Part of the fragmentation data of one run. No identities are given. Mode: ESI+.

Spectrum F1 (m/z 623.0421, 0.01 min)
331.955 : 9; 351.962 : 6; 393.971 : 18; 395.970 : 5; 413.979 : 11;
415.974 : 11; 455.989 : 19; 457.986 : 5; 475.995 : 20; 477.991 : 40;
540.006 : 100; 541.011 : 9; 558.017 : 35

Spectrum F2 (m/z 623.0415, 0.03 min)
291.942 : 4; 331.954 : 7; 351.963 : 5; 393.972 : 15; 395.965 : 4;
413.979 : 8; 415.971 : 11; 455.990 : 16; 457.984 : 5; 475.994 : 16;
477.989 : 34; 540.007 : 78; 541.007 : 9; 558.018 : 25; 623.033 : 100

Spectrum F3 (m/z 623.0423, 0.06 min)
331.955 : 8; 351.962 : 7; 393.971 : 14; 413.978 : 11; 415.974 : 9;
455.989 : 17; 457.986 : 5; 475.995 : 22; 477.991 : 39; 540.006 : 100;
541.009 : 13; 558.018 : 36

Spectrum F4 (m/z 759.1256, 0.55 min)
121.065 : 42; 138.092 : 19; 622.029 : 100; 623.033 : 15

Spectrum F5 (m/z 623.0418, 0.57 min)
331.955 : 10; 351.963 : 6; 353.958 : 5; 393.971 : 19; 413.976 : 12;
415.974 : 14; 455.988 : 15; 475.995 : 23; 477.990 : 38; 540.007 : 100;
541.008 : 11; 558.018 : 33; 559.018 : 5

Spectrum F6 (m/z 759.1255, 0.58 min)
121.065 : 45; 122.070 : 5; 138.093 : 26; 622.030 : 100; 623.032 : 16;
677.968 : 6

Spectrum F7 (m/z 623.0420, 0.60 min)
331.954 : 9; 351.960 : 7; 393.972 : 19; 413.979 : 11; 415.973 : 12;
455.989 : 17; 457.981 : 5; 475.995 : 19; 477.990 : 37; 478.985 : 6;
540.006 : 100; 541.008 : 12; 558.018 : 31

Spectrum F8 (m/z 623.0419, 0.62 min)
331.956 : 8; 351.962 : 5; 393.973 : 20; 413.978 : 13; 415.973 : 12;
455.989 : 15; 457.984 : 6; 475.995 : 21; 477.989 : 39; 478.990 : 5;
540.007 : 100; 541.008 : 12; 558.018 : 31

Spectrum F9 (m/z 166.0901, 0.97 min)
77.039 : 33; 78.042 : 4; 84.960 : 4; 91.054 : 18; 95.050 : 5;
103.055 : 100; 104.059 : 9; 105.046 : 11; 118.066 : 5; 120.082 : 30

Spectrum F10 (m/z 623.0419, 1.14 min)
269.938 : 4; 289.944 : 4; 331.954 : 6; 351.962 : 6; 353.958 : 4;
393.971 : 15; 395.967 : 4; 413.980 : 10; 415.975 : 11; 455.990 : 15;
457.983 : 4; 475.994 : 15; 477.990 : 32; 478.987 : 4; 540.006 : 87;
541.011 : 9; 558.017 : 24; 623.033 : 100

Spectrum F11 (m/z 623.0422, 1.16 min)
289.944 : 6; 331.955 : 12; 351.962 : 5; 393.972 : 13; 395.969 : 4;
413.978 : 10; 415.975 : 13; 455.990 : 16; 457.983 : 5; 475.993 : 16;
477.990 : 35; 540.005 : 100; 541.008 : 11; 558.017 : 29

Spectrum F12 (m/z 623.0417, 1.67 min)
289.944 : 5; 331.955 : 10; 351.962 : 7; 353.956 : 6; 393.971 : 17;
413.978 : 9; 415.975 : 15; 455.990 : 21; 457.983 : 5; 475.995 : 18;
477.990 : 39; 540.007 : 100; 541.010 : 13; 558.017 : 32

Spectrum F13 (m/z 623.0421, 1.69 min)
331.954 : 8; 351.965 : 6; 393.973 : 18; 413.977 : 11; 415.972 : 14;
455.988 : 16; 457.986 : 5; 475.994 : 20; 477.991 : 36; 540.007 : 100;
541.010 : 11; 558.017 : 32

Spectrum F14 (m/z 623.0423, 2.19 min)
269.941 : 5; 289.946 : 5; 290.930 : 5; 331.955 : 9; 351.961 : 7;
393.972 : 16; 395.969 : 5; 413.978 : 11; 415.975 : 12; 455.988 : 20;
457.984 : 5; 475.994 : 22; 477.990 : 37; 478.991 : 6; 540.007 : 100;
541.011 : 10; 558.019 : 29

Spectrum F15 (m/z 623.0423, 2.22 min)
331.954 : 7; 351.961 : 9; 393.971 : 18; 413.979 : 9; 415.973 : 10;
455.988 : 16; 457.984 : 6; 475.996 : 20; 477.991 : 37; 478.991 : 5;
540.007 : 100; 541.009 : 14; 558.016 : 38

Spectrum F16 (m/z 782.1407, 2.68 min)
144.082 : 100; 145.084 : 11; 161.109 : 34; 162.111 : 5; 622.028 : 27;
623.037 : 6

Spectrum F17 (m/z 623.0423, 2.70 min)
289.944 : 6; 331.955 : 7; 351.960 : 5; 393.971 : 13; 395.968 : 4;
413.977 : 12; 415.974 : 11; 455.989 : 13; 475.995 : 21; 477.991 : 38;
540.006 : 100; 541.011 : 14; 558.016 : 26

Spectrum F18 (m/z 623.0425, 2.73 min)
291.941 : 4; 331.956 : 9; 333.950 : 5; 349.966 : 5; 351.963 : 7;
353.957 : 4; 373.965 : 4; 393.972 : 19; 413.979 : 11; 415.973 : 13;
455.987 : 16; 457.983 : 6; 475.994 : 15; 477.990 : 40; 540.006 : 100;
541.010 : 12; 558.017 : 29

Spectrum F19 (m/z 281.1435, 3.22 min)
65.040 : 17; 80.049 : 4; 82.066 : 9; 92.050 : 43; 93.058 : 8;
95.062 : 5; 107.062 : 8; 108.045 : 58; 109.047 : 7; 120.081 : 10;
122.072 : 11; 123.079 : 4; 124.088 : 100; 125.091 : 9; 156.010 : 19;
186.035 : 18; 204.043 : 5; 213.115 : 15

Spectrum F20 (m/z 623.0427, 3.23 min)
289.945 : 5; 331.953 : 9; 351.965 : 4; 353.959 : 5; 393.971 : 14;
413.979 : 11; 415.972 : 10; 455.989 : 23; 457.985 : 4; 475.992 : 14;
477.990 : 35; 540.007 : 100; 541.006 : 8; 558.017 : 24; 559.016 : 4

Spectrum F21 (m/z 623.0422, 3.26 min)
289.945 : 7; 331.956 : 6; 351.960 : 6; 393.972 : 19; 413.977 : 10;
415.974 : 10; 455.989 : 15; 457.989 : 5; 475.993 : 19; 477.991 : 34;
540.007 : 100; 541.008 : 10; 558.018 : 30

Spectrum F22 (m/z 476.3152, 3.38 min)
89.058 : 96; 90.065 : 41; 133.088 : 100; 371.047 : 29

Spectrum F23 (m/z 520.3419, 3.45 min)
89.061 : 82; 133.086 : 100; 177.113 : 21; 221.138 : 10

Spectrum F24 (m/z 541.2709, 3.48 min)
116.078 : 5; 120.083 : 7; 313.146 : 5; 313.219 : 5; 481.266 : 22;
539.268 : 100

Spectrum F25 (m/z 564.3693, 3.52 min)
87.045 : 11; 89.060 : 90; 125.020 : 5; 133.086 : 100; 134.089 : 15;
175.100 : 8; 177.113 : 53; 221.140 : 19; 265.171 : 5; 547.332 : 11;
548.336 : 6

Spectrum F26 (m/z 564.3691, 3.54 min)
87.043 : 11; 89.061 : 100; 117.088 : 10; 133.086 : 78; 134.090 : 11;
177.111 : 24; 325.950 : 8; 340.933 : 8

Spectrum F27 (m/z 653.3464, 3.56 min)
412.416 : 100

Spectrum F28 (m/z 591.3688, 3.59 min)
87.043 : 5; 89.060 : 74; 90.064 : 4; 131.074 : 4; 133.087 : 100;
134.091 : 11; 175.096 : 5; 177.114 : 23

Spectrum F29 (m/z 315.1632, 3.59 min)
120.079 : 27; 133.087 : 19; 174.076 : 16; 183.074 : 12; 218.100 : 34;
233.068 : 18; 251.082 : 16; 277.094 : 22; 293.148 : 17; 315.160 : 100

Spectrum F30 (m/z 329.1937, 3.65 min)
89.063 : 89; 133.088 : 100; 177.114 : 42; 187.116 : 18; 237.917 : 17

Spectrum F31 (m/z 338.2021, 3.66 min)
69.034 : 37; 89.059 : 37; 110.071 : 34; 115.010 : 33; 145.018 : 100;
163.030 : 33; 189.043 : 45; 207.057 : 71; 217.059 : 30; 233.071 : 67;
277.095 : 44; 293.154 : 41; 315.662 : 51

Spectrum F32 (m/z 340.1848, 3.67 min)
208.061 : 70; 230.048 : 69; 277.102 : 100; 337.675 : 74

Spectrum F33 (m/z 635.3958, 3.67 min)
89.060 : 46; 117.094 : 7; 131.072 : 9; 133.087 : 100; 134.095 : 7;
177.113 : 22; 372.184 : 5; 589.982 : 5

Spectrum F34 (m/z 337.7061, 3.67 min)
89.060 : 62; 133.087 : 48; 177.109 : 78; 196.092 : 58; 233.073 : 40;
277.090 : 100; 284.142 : 47; 315.153 : 45

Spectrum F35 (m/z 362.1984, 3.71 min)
67.017 : 25; 89.060 : 100; 133.085 : 61; 144.077 : 54; 177.114 : 30;
195.073 : 21; 278.094 : 16; 337.672 : 18; 359.681 : 91; 360.188 : 17;
360.685 : 29

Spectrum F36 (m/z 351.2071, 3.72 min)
89.060 : 100; 90.065 : 6; 102.067 : 14; 122.068 : 6; 124.081 : 8;
133.087 : 56; 144.077 : 15; 177.114 : 36; 186.088 : 9; 239.150 : 6;
259.111 : 8; 293.137 : 6

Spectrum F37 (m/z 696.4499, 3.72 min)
87.044 : 8; 89.061 : 65; 90.062 : 5; 133.087 : 100; 134.089 : 8;
175.097 : 6; 177.113 : 54; 221.140 : 6; 265.170 : 7; 635.380 : 4;
679.414 : 17; 680.412 : 8

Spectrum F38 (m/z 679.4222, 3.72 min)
87.045 : 12; 89.060 : 71; 131.069 : 5; 133.086 : 100; 134.090 : 10;
159.085 : 5; 175.099 : 11; 177.113 : 38; 221.137 : 14

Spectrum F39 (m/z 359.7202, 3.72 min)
70.061 : 20; 89.060 : 100; 133.087 : 48; 144.078 : 62; 177.116 : 42;
178.117 : 19; 183.081 : 20; 209.082 : 20; 218.101 : 74; 233.072 : 40;
241.119 : 23; 251.084 : 35; 262.128 : 22; 265.164 : 21; 277.096 : 38;
337.170 : 64; 337.667 : 34

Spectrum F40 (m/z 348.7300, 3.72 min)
60.044 : 12; 73.028 : 13; 89.060 : 100; 133.086 : 64; 144.078 : 15;
155.098 : 17; 177.113 : 54; 194.949 : 13; 196.096 : 13; 221.141 : 16

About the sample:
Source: Homo sapiens
Instrument: maXis
Sample: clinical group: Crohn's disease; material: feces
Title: IBD 200 Human Fecal and Serum Samples 020520
MassIVE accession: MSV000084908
